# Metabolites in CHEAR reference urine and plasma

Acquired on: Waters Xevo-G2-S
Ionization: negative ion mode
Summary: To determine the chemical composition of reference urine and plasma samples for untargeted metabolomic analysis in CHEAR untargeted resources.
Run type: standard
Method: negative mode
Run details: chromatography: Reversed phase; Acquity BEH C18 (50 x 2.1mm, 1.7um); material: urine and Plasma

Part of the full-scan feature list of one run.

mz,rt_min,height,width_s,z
589.030,2.68,2.3e3,20,-
361.021,2.68,2.3e3,9,-
525.029,2.68,2.2e3,5,-
775.042,2.68,2.0e3,7,-
701.007,2.68,1.9e3,6,-
152.998,2.68,1.8e3,7,-
444.999,2.70,3.6e3,14,-
437.016,2.70,3.3e3,12,-
353.010,2.70,3.2e3,12,-
587.022,2.70,3.2e3,12,-
254.981,2.70,3.2e3,7,-
369.011,2.70,3.1e3,16,-
571.017,2.70,3.1e3,13,-
290.985,2.70,2.9e3,16,-
460.992,2.70,2.5e3,18,-
727.000,2.70,2.2e3,17,-
711.045,2.70,2.1e3,12,-
401.030,2.70,1.6e3,12,-
490.993,2.72,3.4e3,8,-
613.010,2.72,3.3e3,27,-
412.993,2.72,3.1e3,16,-
605.003,2.72,2.9e3,11,-
849.035,2.72,2.9e3,8,-
294.985,2.72,2.8e3,13,-
549.033,2.72,2.5e3,21,-
470.995,2.72,2.5e3,4,-
521.018,2.72,2.5e3,6,-
230.992,2.72,2.4e3,7,-
557.000,2.72,2.3e3,10,-
539.028,2.72,2.2e3,13,-
713.018,2.72,2.2e3,9,-
500.991,2.72,2.2e3,9,-
759.024,2.72,2.1e3,10,-
584.987,2.72,1.8e3,9,-
376.983,2.73,3.7e3,4,-
343.006,2.73,3.6e3,18,-
442.997,2.73,3.5e3,9,-
499.008,2.73,3.5e3,11,-
531.022,2.73,3.4e3,7,-
577.001,2.73,3.4e3,10,-
645.013,2.73,3.2e3,10,-
278.995,2.73,2.9e3,9,-
399.008,2.73,2.7e3,13,-
452.992,2.73,2.7e3,7,-
725.037,2.73,2.5e3,8,-
699.023,2.73,2.3e3,17,-
184.919,2.73,2.2e3,16,-
428.985,2.73,2.0e3,21,-
146.939,2.75,3.3e3,26,-
550.997,2.75,3.3e3,27,-
469.015,2.75,3.1e3,11,-
635.022,2.75,2.9e3,7,-
723.008,2.75,2.8e3,9,-
482.994,2.75,2.8e3,16,-
701.025,2.75,2.7e3,11,-
387.010,2.75,2.6e3,14,-
517.002,2.75,2.6e3,6,-
959.021,2.75,2.4e3,6,-
317.013,2.75,2.4e3,13,-
591.011,2.75,2.4e3,6,-
394.978,2.75,1.7e3,13,-
479.005,2.77,3.7e3,12,-
220.985,2.77,3.6e3,12,-
559.001,2.77,3.5e3,28,-
647.002,2.77,3.2e3,5,-
573.011,2.77,3.0e3,6,-
266.986,2.77,3.0e3,19,-
444.990,2.77,2.9e3,19,-
403.011,2.77,2.8e3,21,-
356.978,2.77,2.7e3,20,-
438.989,2.77,2.6e3,18,-
94.980,2.77,2.6e3,9,-
375.001,2.77,2.5e3,9,-
366.982,2.77,2.5e3,18,-
575.030,2.77,2.5e3,16,-
835.031,2.77,2.5e3,19,-
675.011,2.77,2.4e3,8,-
877.025,2.77,2.4e3,9,-
257.006,2.77,2.0e3,6,-
498.985,2.77,2.0e3,9,-
805.051,2.77,1.9e3,9,-
418.981,2.77,1.8e3,10,-
493.005,2.78,3.6e3,16,-
202.991,2.78,3.4e3,9,-
348.997,2.78,3.4e3,18,-
364.987,2.78,3.4e3,26,-
629.021,2.78,3.1e3,10,-
537.033,2.78,3.0e3,7,-
524.993,2.78,3.0e3,19,-
420.999,2.78,2.9e3,26,-
587.034,2.78,2.9e3,10,-
346.992,2.78,2.9e3,9,-
507.002,2.78,2.9e3,8,-
657.029,2.78,2.8e3,23,-
344.981,2.78,2.7e3,6,-
553.021,2.78,2.7e3,21,-
651.018,2.78,2.6e3,5,-
717.016,2.78,2.6e3,6,-
323.016,2.78,2.6e3,14,-
411.003,2.78,2.6e3,9,-
566.998,2.78,2.6e3,12,-
375.011,2.78,2.4e3,9,-
517.020,2.78,2.3e3,20,-
540.988,2.78,2.2e3,14,-
360.982,2.78,2.1e3,7,-
745.023,2.78,2.0e3,22,-
907.034,2.78,2.0e3,11,-
811.038,2.78,1.8e3,10,-
592.994,2.78,1.8e3,8,-
455.028,2.78,1.7e3,7,-
837.041,2.78,1.6e3,5,-
368.989,2.80,3.7e3,5,-
273.001,2.80,3.6e3,6,-
525.003,2.80,3.4e3,14,-
224.996,2.80,3.3e3,18,-
431.015,2.80,3.3e3,8,-
523.000,2.80,3.2e3,8,-
503.021,2.80,3.0e3,13,-
425.000,2.80,2.9e3,7,-
537.016,2.80,2.8e3,13,-
645.024,2.80,2.7e3,13,-
697.006,2.80,2.6e3,8,-
385.015,2.80,2.6e3,9,-
374.980,2.80,2.5e3,8,-
571.004,2.80,2.4e3,9,-
683.006,2.80,2.4e3,5,-
543.027,2.80,2.2e3,12,-
767.039,2.80,2.2e3,7,-
719.036,2.80,2.2e3,8,-
303.014,2.80,1.9e3,11,-
703.041,2.80,1.8e3,9,-
683.042,2.80,1.8e3,12,-
539.001,2.82,3.5e3,17,-
268.983,2.82,3.4e3,10,-
643.030,2.82,3.2e3,24,-
707.032,2.82,3.2e3,16,-
192.991,2.82,2.8e3,21,-
491.023,2.82,2.7e3,27,-
739.032,2.82,2.5e3,8,-
733.050,2.82,2.5e3,7,-
679.007,2.82,2.5e3,7,-
232.986,2.82,2.4e3,18,-
337.002,2.82,2.3e3,10,-
494.991,2.82,2.2e3,7,-
605.033,2.82,2.2e3,11,-
705.045,2.82,2.1e3,9,-
689.024,2.82,2.0e3,8,-
629.032,2.82,2.0e3,9,-
757.032,2.82,1.9e3,4,-
697.044,2.82,1.9e3,8,-
342.998,2.84,3.8e3,5,-
240.990,2.84,3.6e3,10,-
276.990,2.84,3.5e3,9,-
450.992,2.84,3.4e3,7,-
320.991,2.84,3.4e3,9,-
691.018,2.84,3.1e3,5,-
569.023,2.84,2.7e3,12,-
729.018,2.84,2.5e3,31,-
288.988,2.84,2.3e3,7,-
735.012,2.84,2.1e3,12,-
663.029,2.84,2.1e3,7,-
679.041,2.84,1.9e3,11,-
365.004,2.86,3.8e3,11,-
551.024,2.86,3.6e3,21,-
326.984,2.86,3.3e3,19,-
452.999,2.86,3.2e3,8,-
501.003,2.86,3.0e3,11,-
471.007,2.86,2.9e3,9,-
354.982,2.86,2.9e3,8,-
434.991,2.86,2.7e3,10,-
669.011,2.86,2.5e3,7,-
319.014,2.86,2.5e3,8,-
457.001,2.86,2.5e3,7,-
283.008,2.86,2.5e3,6,-
567.017,2.86,2.4e3,13,-
362.983,2.86,2.2e3,11,-
130.041,2.86,2.1e3,78,-
411.015,2.86,2.1e3,6,-
429.024,2.86,2.1e3,21,-
176.999,2.86,2.0e3,15,-
302.980,2.86,1.9e3,8,-
713.043,2.86,1.8e3,9,-
493.018,2.86,1.5e3,6,-
489.001,2.87,3.7e3,17,-
513.005,2.87,3.7e3,19,-
186.862,2.87,3.7e3,19,-
335.001,2.87,3.6e3,7,-
771.031,2.87,3.2e3,11,-
352.986,2.87,3.2e3,25,-
134.046,2.87,3.0e3,4,-
497.015,2.87,2.8e3,8,-
610.994,2.87,2.7e3,5,-
305.014,2.87,2.6e3,7,-
677.044,2.87,2.4e3,18,-
187.861,2.87,2.4e3,16,-
437.028,2.87,2.3e3,22,-
332.983,2.87,2.3e3,12,-
208.986,2.87,2.1e3,12,-
711.017,2.87,2.0e3,6,-
292.979,2.87,2.0e3,7,-
